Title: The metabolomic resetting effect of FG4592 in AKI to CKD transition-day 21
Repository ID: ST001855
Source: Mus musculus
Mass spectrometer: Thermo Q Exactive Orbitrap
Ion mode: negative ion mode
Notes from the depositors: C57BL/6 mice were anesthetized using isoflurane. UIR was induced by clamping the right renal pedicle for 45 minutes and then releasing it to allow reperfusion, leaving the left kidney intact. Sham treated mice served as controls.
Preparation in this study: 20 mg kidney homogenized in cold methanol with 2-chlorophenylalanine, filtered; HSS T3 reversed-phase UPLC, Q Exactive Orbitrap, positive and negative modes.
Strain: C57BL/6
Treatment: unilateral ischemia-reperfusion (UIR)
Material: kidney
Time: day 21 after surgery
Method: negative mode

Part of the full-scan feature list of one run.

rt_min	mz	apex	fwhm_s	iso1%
9.17	118.050	2.5e5	34	-
9.17	125.899	3.0e4	11	-
9.17	150.000	2.6e4	6	-
9.18	367.213	6.3e4	18	-
9.18	85.028	2.9e4	108	-
9.18	310.931	2.8e4	7	-
9.19	355.140	2.7e4	4	-
9.19	174.055	5.9e4	5	-
9.19	294.139	5.0e4	3	-
9.19	229.054	4.5e4	6	-
9.21	181.061	3.1e4	9	-
9.21	347.244	3.1e4	7	-
9.22	269.140	4.5e4	5	-
9.23	136.998	2.4e5	10	-
9.23	315.175	9.8e4	4	-
9.23	337.039	7.1e4	4	-
9.23	387.240	3.6e4	13	-
9.23	137.023	3.0e5	10	-
9.23	113.988	2.9e4	14	-
9.23	450.180	2.8e4	3	-
9.23	159.055	2.6e4	6	-
9.25	194.118	3.5e4	13	-
9.26	349.003	1.5e5	4	19
9.26	403.177	3.8e4	5	-
9.26	222.113	1.2e5	4	-
9.26	185.117	5.7e4	28	-
9.26	371.135	4.4e4	4	-
9.27	129.037	1.6e5	189	-
9.27	314.123	9.1e4	7	-
9.27	125.899	2.7e4	7	-
9.28	129.018	2.0e5	68	9
9.28	145.049	1.8e5	59	-
9.28	341.115	4.9e4	6	-
9.28	273.892	3.0e4	41	-
9.28	213.879	3.4e4	31	-
9.30	313.120	4.6e5	7	-
9.30	135.970	2.5e5	46	-
9.30	371.245	3.2e4	7	-
9.30	152.045	2.8e4	42	-
9.31	118.050	2.5e5	6	-
9.31	343.140	7.6e4	4	-
9.31	510.235	5.7e4	6	-
9.33	321.044	5.6e4	4	-
9.33	208.097	2.6e4	12	-
9.34	439.144	6.7e4	4	-
9.35	301.203	3.0e4	9	-
9.36	135.970	2.6e5	3	-
9.38	118.050	2.3e5	4	-
9.39	408.167	4.3e4	4	-
9.39	313.203	4.1e4	9	-
9.39	315.040	3.3e4	7	-
9.39	246.117	3.0e4	2	-
9.39	218.986	2.9e4	11	-
9.40	116.070	6.8e5	55	-
9.40	195.138	3.4e4	4	-
9.41	239.129	6.5e4	5	-
9.42	252.034	5.0e4	4	-
9.42	134.024	2.8e4	13	-
9.44	268.065	1.8e5	4	15
9.44	226.145	3.5e4	4	-
9.44	125.899	3.0e4	8	-
9.45	243.179	9.2e4	10	-
9.45	235.953	6.5e4	43	-
9.45	199.097	4.4e4	65	-
9.45	382.134	4.0e4	2	-
9.45	264.093	2.8e4	3	-
9.47	242.176	5.4e5	10	-
9.47	135.970	2.6e5	7	-
9.47	237.113	6.2e4	6	-
9.47	244.155	5.2e4	4	-
9.47	118.028	2.9e4	11	-
9.47	343.140	2.9e4	5	-
9.47	583.361	2.8e4	4	-
9.48	313.931	3.1e4	30	-
9.49	87.007	4.0e5	6	-
9.49	137.023	2.9e5	11	-
9.49	385.271	3.3e4	5	-
9.49	155.009	2.8e4	17	-
9.50	136.998	2.4e5	14	-
9.50	207.138	4.0e4	5	-
9.50	223.134	3.1e4	6	-
9.50	297.135	2.9e4	5	-
9.51	415.271	4.2e4	8	-
9.51	167.836	2.9e4	31	-
9.53	134.046	5.5e5	6	-
9.54	118.050	2.5e5	14	-
9.54	102.955	5.5e4	60	-
9.54	226.994	4.3e4	5	-
9.54	125.899	2.7e4	6	-
9.55	309.993	3.2e4	30	-
9.55	176.046	2.8e4	28	-
9.55	269.140	2.7e4	13	-
9.55	211.134	2.6e4	7	-
9.56	169.833	3.1e4	23	-
9.56	514.285	3.0e4	3	-
9.58	135.893	2.7e5	36	-
9.58	380.158	8.8e4	3	-
9.58	211.046	3.6e4	3	-
9.58	138.889	2.9e4	20	-
9.58	161.913	2.8e4	24	-
9.58	291.164	2.7e4	11	-
9.58	241.073	3.3e5	4	15
9.58	221.082	1.6e5	7	16
9.58	164.926	2.6e4	13	-
9.59	369.229	5.4e5	10	23
9.59	87.007	4.1e5	6	-
9.59	236.096	2.4e5	5	-
9.59	136.998	2.4e5	5	-
9.59	115.919	2.2e5	65	-
9.59	177.902	1.1e5	49	-
9.60	187.133	8.5e4	35	-
9.60	146.907	3.6e4	30	-
9.60	199.035	2.7e4	27	-
9.61	455.139	4.7e4	3	-
9.61	405.206	4.3e4	10	-
9.62	230.986	1.2e5	5	-
9.62	294.983	5.7e4	5	-
9.62	469.154	2.6e4	8	-
9.63	125.899	2.7e4	5	-
9.64	209.154	1.1e5	9	-
9.64	169.086	5.4e4	9	-
9.65	117.018	3.1e5	66	-
9.66	208.054	2.8e4	11	-
9.67	116.070	6.8e5	8	-
9.67	137.023	3.0e5	10	-
9.67	116.034	2.6e5	70	-
9.67	143.914	1.9e5	23	-
9.67	142.923	1.3e5	34	-
9.67	287.056	6.1e4	3	-
9.67	144.915	2.9e4	17	-
9.67	126.928	2.6e4	7	-
9.68	148.043	3.1e5	39	-
9.68	136.998	2.4e5	4	-
9.68	397.260	6.1e4	11	-
9.68	155.009	3.0e4	12	-
9.68	152.070	2.8e4	14	-
9.68	184.097	2.7e4	6	-
9.69	204.946	3.2e4	3	-
9.69	124.039	3.7e5	44	-
9.69	131.034	2.6e5	31	-
9.69	125.899	3.6e4	3	-
9.69	343.995	3.4e4	7	-
9.69	194.066	2.6e4	12	-
9.70	275.096	3.2e5	4	12
9.70	150.000	2.9e4	5	-
9.71	273.884	4.0e4	39	-
9.71	132.011	2.9e4	25	-
9.71	118.050	2.9e5	8	-
9.71	125.042	3.2e4	35	-
9.72	583.361	3.8e4	9	-
9.72	253.145	2.9e5	10	16
9.72	135.893	2.7e5	17	8
9.72	319.177	8.0e4	4	-
9.72	267.161	2.9e4	31	-
9.72	121.943	2.8e4	23	-
9.73	250.018	3.3e4	30	-
9.73	125.899	3.1e4	2	-
9.74	135.970	2.9e5	17	-
9.74	118.898	6.1e4	50	-
9.75	238.145	4.8e4	4	-
9.75	383.245	3.6e4	9	-
9.75	606.245	3.2e4	3	-
9.76	87.007	4.3e5	10	-
9.76	125.899	3.0e4	2	-
9.77	226.144	7.0e4	5	-
9.78	325.202	3.8e4	48	-
9.78	129.037	1.4e5	10	-
9.78	195.069	3.3e4	4	-
9.78	334.996	2.6e4	22	-
9.79	314.198	4.2e4	9	-
9.79	241.144	4.2e4	18	-
9.79	274.112	3.1e4	3	-
9.80	136.998	2.6e5	7	-
9.80	115.919	2.1e5	13	-
9.80	152.885	3.1e4	22	-
9.81	118.050	2.7e5	13	-
9.81	209.118	2.6e4	8	-
9.82	149.034	1.1e5	3	-
9.82	266.951	3.2e4	3	-
9.82	331.943	2.9e4	2	-
9.82	329.191	2.6e5	4	18
9.82	145.998	2.7e4	30	-
9.83	132.899	1.3e5	53	-
9.83	268.948	3.4e4	3	-
9.83	137.891	9.1e4	53	-
9.84	308.993	1.1e5	36	-
9.84	347.011	3.6e4	31	-
9.84	301.120	2.9e4	2	-
9.85	125.034	2.9e5	92	-
9.85	150.888	1.0e5	36	-
9.86	383.127	1.8e5	3	17
9.86	410.146	6.7e4	3	32
9.86	447.076	3.8e4	3	-
9.86	474.063	3.1e4	4	-
9.86	202.965	2.9e4	19	-
9.88	510.235	7.1e4	8	29
9.88	250.145	3.7e4	31	-
9.88	223.028	7.5e4	4	-
9.88	223.046	3.0e4	39	-
9.89	377.086	3.0e4	20	-
